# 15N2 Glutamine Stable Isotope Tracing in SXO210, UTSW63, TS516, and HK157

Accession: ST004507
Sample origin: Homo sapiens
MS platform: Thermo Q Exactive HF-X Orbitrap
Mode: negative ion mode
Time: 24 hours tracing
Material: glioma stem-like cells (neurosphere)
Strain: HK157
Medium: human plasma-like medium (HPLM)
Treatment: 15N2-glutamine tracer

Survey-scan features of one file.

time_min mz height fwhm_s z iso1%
1.77 145.087 1.1e5 8 - -
1.77 262.095 1.1e5 25 - -
1.77 93.009 1.0e5 14 - -
1.77 77.587 9.8e4 7 - -
1.77 182.019 8.7e4 30 - -
1.77 120.038 7.9e4 15 - -
1.77 77.969 6.9e4 21 - -
1.77 77.644 6.6e4 6 - -
1.79 307.112 5.8e5 9 - -
1.79 82.954 5.6e5 8 - -
1.79 186.998 2.9e5 176 - -
1.79 225.149 2.8e5 9 - -
1.79 280.132 2.7e5 7 - -
1.79 94.964 2.0e5 26 - -
1.79 621.305 1.9e5 14 - -
1.79 94.998 1.8e5 18 - -
1.79 300.891 1.4e5 10 - -
1.79 483.151 1.3e5 8 - -
1.79 462.299 1.3e5 9 - -
1.79 87.020 1.3e5 23 - -
1.79 224.034 1.2e5 33 - -
1.79 184.026 1.1e5 39 - -
1.79 385.114 1.0e5 18 - -
1.79 183.926 9.6e4 8 - -
1.79 122.022 8.6e4 11 - -
1.79 77.632 6.9e4 8 - -
1.81 264.158 4.9e5 9 - -
1.81 249.078 4.4e5 16 - -
1.81 224.850 3.5e5 9 - -
1.81 497.167 2.7e5 16 - -
1.81 177.055 2.0e5 6 - -
1.81 436.283 1.7e5 15 - -
1.81 166.016 1.2e5 16 - -
1.81 109.942 1.1e5 14 - -
1.81 299.026 7.9e4 49 - -
1.83 174.007 3.4e5 43 - -
1.83 232.037 3.2e5 180 - -
1.83 125.996 2.9e5 6 - -
1.83 224.853 2.4e5 10 - -
1.83 168.985 1.7e5 37 - -
